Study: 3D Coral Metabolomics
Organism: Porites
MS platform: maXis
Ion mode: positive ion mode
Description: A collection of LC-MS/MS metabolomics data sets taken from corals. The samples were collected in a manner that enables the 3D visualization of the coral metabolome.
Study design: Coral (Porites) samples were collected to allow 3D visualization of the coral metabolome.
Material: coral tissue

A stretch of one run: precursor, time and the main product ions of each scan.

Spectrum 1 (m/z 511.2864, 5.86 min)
511.2872 100
504.8748 7
482.4614 10
476.7021 6
433.1001 6
403.0677 6
399.1104 6
350.9532 8
343.1247 7
341.8371 8
341.0584 7
328.7628 8
320.2901 7
315.2370 7
313.0455 10
308.7552 10
298.8048 6
255.1484 7
239.1587 9
237.2044 6
231.0509 7
189.0807 8
184.0655 8
173.1212 6
161.1214 7
109.0562 8
104.0938 10
85.0376 10

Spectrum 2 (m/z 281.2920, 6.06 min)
281.2906 100
279.2368 3
279.1870 4
272.0946 3
245.2752 4
221.1190 3
219.0046 4
215.0831 3
209.1997 3
206.8201 3
195.1785 4
182.0831 2
181.1638 3
181.0491 2
168.1587 3
167.1425 12
153.1364 4
147.0733 5
141.0510 3
130.0611 3
112.9817 3
112.0938 4
111.0859 5
98.0693 3
97.0623 31
96.9744 3
84.0530 7
79.0383 4

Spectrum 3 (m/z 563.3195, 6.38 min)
563.3181 100
548.1251 9
459.0273 9
451.1271 8
436.4083 8
436.0762 9
417.1738 8
371.1523 9
357.1252 8
342.8822 12
329.1815 10
313.1690 10
307.1859 9
250.7982 9
237.1374 11
231.1119 10
223.2023 11
219.0991 8
198.9012 9
189.1521 12
185.0394 11
181.1564 8
172.0376 10
149.0935 10
146.0506 11
121.0496 9
120.0826 16
104.0944 13

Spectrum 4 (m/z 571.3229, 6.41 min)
520.4162 9
509.1365 10
501.1348 11
458.2736 9
457.2574 10
451.2325 9
406.3233 10
387.2809 10
372.1907 9
371.1904 10
371.1630 9
355.1256 10
297.0347 10
275.2617 9
261.0299 18
190.8454 9
185.0866 11
184.0927 10
184.0658 100
156.9375 10
152.0480 11
145.0408 10
135.1108 15
127.0251 9
118.0607 9
104.0913 19
98.9739 12
49.0183 11

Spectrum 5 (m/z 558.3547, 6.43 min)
558.3564 18
527.2632 9
415.1134 9
410.4648 8
403.1597 8
372.1638 9
368.7165 8
361.9041 8
332.1090 9
241.0378 7
236.1495 8
233.0681 7
211.1220 7
201.1165 7
198.9627 8
184.0926 9
184.0656 100
183.9200 9
181.0974 7
175.0255 9
166.0530 8
153.0493 7
146.1922 9
137.0704 7
124.9905 10
116.0110 9
104.0945 30
58.9636 7

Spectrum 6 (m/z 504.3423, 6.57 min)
463.0428 13
447.3049 11
446.3259 13
446.2736 39
445.2658 100
423.1873 12
419.1893 13
385.4528 13
372.1480 11
365.1254 11
343.1798 11
339.2984 14
317.1704 10
255.1546 13
254.0603 14
211.0872 11
208.0339 13
200.9190 10
198.9682 10
181.0758 11
176.9830 12
167.0288 12
166.8644 10
149.0544 17
146.9768 16
105.1003 16
104.0927 43
103.9944 14

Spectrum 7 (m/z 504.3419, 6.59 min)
504.3395 23
477.8749 9
446.2668 34
445.2672 100
442.1198 12
401.2382 10
389.2363 12
371.1596 10
365.1979 14
345.1568 14
337.0980 10
336.2444 15
281.1669 11
215.0512 10
194.9893 9
194.0554 11
191.1723 18
187.1368 11
180.1062 12
173.0899 17
170.1730 11
168.0730 12
164.9850 13
157.0943 13
157.0495 12
150.0586 12
146.9683 26
104.0946 20

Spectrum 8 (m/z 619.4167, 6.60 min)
599.2571 14
587.0378 12
556.9417 15
545.1362 12
527.1947 14
505.3438 12
459.1418 12
446.2662 14
445.2615 13
409.2012 15
396.8106 14
371.1643 20
343.1875 23
341.0072 17
324.9498 12
323.2058 13
322.9783 12
322.2044 29
321.2006 100
321.1197 13
313.1195 13
254.0764 15
236.8434 12
231.0573 14
225.1547 13
145.0934 16
139.1052 16
104.0933 14

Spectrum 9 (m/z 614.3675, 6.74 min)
528.3641 10
519.3556 10
518.3504 10
496.3846 12
459.2726 18
457.3166 10
437.2457 18
410.9887 10
371.1955 11
354.3331 100
341.3038 10
337.0069 12
296.3293 15
286.9832 21
281.1204 10
275.1397 11
265.8872 11
249.1731 12
242.2988 14
217.1583 11
201.1278 10
167.0599 15
161.0837 11
158.1252 10
156.0918 11
150.9970 12
105.1004 13
104.0939 13

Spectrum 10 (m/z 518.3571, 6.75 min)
518.3605 20
501.2594 8
479.1404 11
460.2833 50
459.4658 9
459.2841 100
421.8803 10
404.2303 8
380.6988 12
374.0376 9
368.7739 8
329.1741 13
325.2725 8
310.0738 9
275.1298 12
266.9904 8
263.1100 13
246.8876 11
245.0886 8
222.1077 11
222.0810 10
164.9246 10
151.1394 9
146.9704 10
121.0914 9
105.0963 8
104.0940 21
86.0804 15

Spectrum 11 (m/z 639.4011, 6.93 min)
639.4027 100
621.3875 23
586.9365 12
547.3423 14
533.3238 12
518.3500 11
502.3723 11
487.2984 20
485.2892 16
467.2864 21
466.1324 13
448.2601 11
431.7486 12
410.0661 14
388.0371 13
338.1169 10
337.0906 16
335.2245 14
326.7655 11
326.1944 14
307.1890 11
251.1254 12
246.9812 12
222.8725 11
196.0599 11
185.0675 13
147.0468 14
145.0910 12

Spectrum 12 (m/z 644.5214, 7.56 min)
624.5304 13
529.2878 20
520.4894 13
520.4794 14
519.4902 33
518.4903 80
502.4871 29
501.4873 20
500.4808 100
437.2408 18
348.3367 15
345.2419 14
339.1195 13
311.3002 14
285.1980 13
280.2538 43
263.2526 23
262.2498 30
235.2066 14
199.9736 15
198.9713 22
168.1615 14
140.8953 14
126.0259 13
107.9546 14
97.0842 13
95.0731 14
81.0537 17

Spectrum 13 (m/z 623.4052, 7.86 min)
623.4050 100
621.3833 26
617.9498 17
601.3897 17
571.0515 15
564.3298 19
563.3459 37
557.0021 15
535.3446 21
531.3349 14
524.2361 14
491.2948 17
472.2808 17
393.9603 19
385.2537 15
349.2383 15
329.2061 16
327.1642 17
315.1945 19
314.1754 17
311.1735 15
293.1447 19
281.0399 16
253.0821 17
249.8730 14
184.0654 24
114.1341 16
109.0147 17

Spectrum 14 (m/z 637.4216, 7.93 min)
637.4255 100
619.2617 8
587.2434 13
565.0787 8
564.2238 8
561.2254 8
560.2452 7
559.2327 16
545.3630 14
515.8152 9
447.0288 12
437.2272 7
427.2302 8
422.7838 8
421.1912 8
419.3044 9
391.2241 10
390.2339 8
377.2012 11
371.7925 9
343.2213 8
333.2373 8
309.1718 18
290.2360 11
213.0912 9
208.0460 9
178.0077 8
146.9772 10

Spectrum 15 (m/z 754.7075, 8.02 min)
612.5519 17
490.6579 41
488.6504 100
486.6577 19
457.2998 17
434.7613 17
434.6914 27
433.7754 19
432.6931 41
431.7325 20
430.7418 18
430.6910 39
429.7208 20
428.7066 17
427.7370 19
374.7252 19
372.7219 26
316.8206 17
311.1355 17
304.8594 26
291.0898 20
256.8141 17
254.8168 16
251.8625 19
196.8543 26
148.0007 21
142.9345 19
108.0415 18

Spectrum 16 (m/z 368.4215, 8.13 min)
368.4236 100
350.2649 14
331.2078 4
329.1488 7
324.3237 10
311.0828 8
292.1148 7
289.1360 8
268.2685 8
267.8422 10
263.9879 11
160.1062 9
151.0050 10
134.0821 10
124.0736 8
111.0334 12
109.0916 6
85.0854 8

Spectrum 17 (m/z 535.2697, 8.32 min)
535.2681 100
509.6887 8
507.2635 12
486.9964 8
475.2934 7
462.0605 7
448.2141 9
447.2210 7
441.2138 8
436.2663 8
435.2562 8
435.1013 11
381.3937 7
371.1984 7
367.2183 7
363.1574 7
362.3754 10
352.1092 7
328.0609 9
317.0862 8
293.3020 6
282.2741 19
201.1534 7
193.1539 7
184.9759 6
143.9727 6
142.0659 7
123.0262 6

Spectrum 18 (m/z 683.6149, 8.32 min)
681.4137 15
627.3408 18
597.3809 14
568.0782 15
567.4103 14
567.2730 15
563.2464 16
495.3182 16
493.2543 19
486.1895 18
465.2923 21
451.2646 16
415.2030 15
409.8011 17
371.3056 19
354.3010 32
353.3005 100
352.9938 16
346.1440 16
291.9792 17
258.2766 20
211.0328 14
210.0492 13
209.0720 20
196.8599 15
195.0955 15
171.0795 17
139.0163 16

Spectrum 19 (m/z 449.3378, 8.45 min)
449.3353 100
447.3057 8
349.2426 7
308.1063 5
277.1549 9
274.0955 5
261.2529 9
258.8262 6
237.9708 5
237.1068 12
235.0877 8
213.0358 4
209.0764 9
192.0833 6
180.8889 9
166.9109 5
125.0832 8
95.0711 5

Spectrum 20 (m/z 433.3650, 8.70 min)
433.3660 17
431.2941 7
417.2544 8
416.8565 9
388.2170 8
374.3372 8
363.1340 9
312.2967 9
289.1053 7
265.1160 10
255.0499 8
253.1803 9
229.0941 8
225.0263 6
193.0624 8
186.1291 7
180.1359 40
179.1345 100
175.1411 8
140.8952 8
138.8918 8
132.0363 10
123.0698 10
123.0106 7
109.0527 11
90.0504 7
67.0318 10
63.9490 10

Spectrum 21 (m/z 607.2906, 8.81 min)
607.2917 100
578.2578 8
577.2864 7
576.3007 7
574.2480 8
550.2809 7
548.2656 10
547.3610 7
547.2731 28
546.1989 9
493.3106 7
491.2011 7
487.2433 9
461.2375 10
457.2521 8
451.2107 9
447.2755 9
371.2550 10
357.1433 7
292.9678 7
265.2551 9
245.9324 7
241.1518 8
181.0758 7
178.8862 9
157.8675 9
146.9719 7
103.0336 10

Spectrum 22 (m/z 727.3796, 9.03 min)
668.5995 9
498.9963 10
431.6701 11
413.2603 20
356.9022 12
354.9131 14
342.7640 9
339.1562 12
338.1029 12
337.1018 100
333.9373 9
318.9397 10
317.8897 10
299.9124 17
297.9122 11
285.8091 9
275.1263 14
263.1937 11
254.8564 14
227.9523 9
220.1801 9
201.0206 11
177.8960 11
173.0951 13
140.0564 10
138.8989 10
90.0712 13
87.0051 11

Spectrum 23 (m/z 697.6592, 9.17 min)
637.0917 7
606.3732 8
544.2920 8
533.3608 9
521.3326 7
489.7592 8
455.0875 8
451.2620 9
427.2214 8
412.8203 9
402.8206 11
387.2428 8
374.7299 10
362.3208 8
361.3246 20
360.3970 7
360.3215 100
352.9263 7
274.9518 7
267.1139 8
242.8251 9
235.8930 7
233.0196 10
199.1676 8
176.9666 8
169.0779 7
168.0300 9
149.1201 9

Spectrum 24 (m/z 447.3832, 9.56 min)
447.3858 19
445.3135 13
415.3820 7
362.1813 9
349.2880 7
264.9001 8
204.1790 8
197.1253 7
193.1625 8
191.1426 8
184.9762 7
181.1380 10
180.1613 10
180.1374 33
179.1360 100
163.1318 9
147.1027 10
140.0594 8
135.1065 8
135.0303 8
134.9078 10
123.0676 17
107.0733 10
96.1210 8
95.0713 7
93.0564 10
85.0524 10
50.9557 9

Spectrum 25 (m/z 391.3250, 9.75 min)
375.1270 22
350.2989 24
330.1454 30
323.2520 23
322.2508 41
296.1005 27
294.2221 23
285.2823 29
282.2117 24
279.1942 22
253.2030 32
210.1300 26
198.1353 22
198.0165 24
179.0569 29
170.1007 25
161.1319 26
157.0834 25
149.0099 28
142.0684 28
137.0835 27
135.1133 22
135.0890 35
134.0868 100
125.0990 23
105.0598 29
104.9885 25
80.9340 28

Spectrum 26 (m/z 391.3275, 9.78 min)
363.2065 22
352.1761 27
333.2695 22
324.2552 23
323.2581 43
322.2469 52
280.2079 23
273.1452 24
251.1665 42
238.1701 24
220.1191 24
210.1182 26
209.1367 23
196.8514 22
184.8784 22
171.1158 25
148.1023 25
145.0886 30
135.0692 26
134.0860 100
133.0918 26
125.0766 22
123.0701 48
121.0890 23
106.0667 22
105.0678 30
94.0098 24
80.9321 24

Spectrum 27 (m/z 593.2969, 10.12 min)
590.4196 9
553.4248 12
536.4600 9
536.4066 8
536.3416 26
535.3388 100
535.2866 10
531.9161 8
521.5508 10
380.7302 9
349.0979 8
335.8513 10
327.3267 13
323.1395 9
314.7647 8
309.3289 11
274.7839 10
257.8327 8
255.1075 9
230.0765 8
203.1205 8
196.8599 8
179.0568 9
162.0415 11
147.0102 10
144.9236 10
142.9270 16
112.0371 10

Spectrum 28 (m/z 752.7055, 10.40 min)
698.9117 13
489.7059 20
488.6590 31
485.6888 29
483.6940 12
434.6880 17
432.6873 100
430.7535 18
430.6963 85
429.1913 14
428.7060 21
427.7324 31
378.7256 25
376.7285 37
374.7329 44
372.7341 34
370.7387 28
314.7729 13
258.8121 18
256.8136 21
254.8223 13
253.1582 13
240.2298 14
206.8858 15
166.0822 16
124.0735 14
115.0728 14
98.9065 14

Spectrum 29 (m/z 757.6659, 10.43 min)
546.6158 31
544.6111 23
489.7496 16
488.6523 100
488.5889 17
487.6956 15
486.6589 64
485.6976 21
474.1705 18
436.6798 47
434.6878 28
432.6899 69
430.6948 33
428.6938 36
385.0196 16
376.7224 25
374.7386 20
372.7468 17
370.7339 27
314.7735 21
312.7851 17
303.0843 15
281.0966 16
256.8168 27
254.8193 24
196.8539 19
189.9673 17
152.9999 17

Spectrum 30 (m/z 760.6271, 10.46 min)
604.5744 23
552.6254 20
550.6118 42
548.6121 38
546.6096 95
544.6234 19
492.6504 100
490.6516 67
488.6550 30
446.6628 20
441.7148 18
434.6917 50
432.7617 17
432.6924 49
430.6984 42
428.6953 18
376.7292 19
372.7344 20
312.7746 21
285.8330 17
266.8477 18
264.8544 17
259.3255 16
258.8138 22
256.8152 33
169.1167 17
88.9053 16
80.9365 17
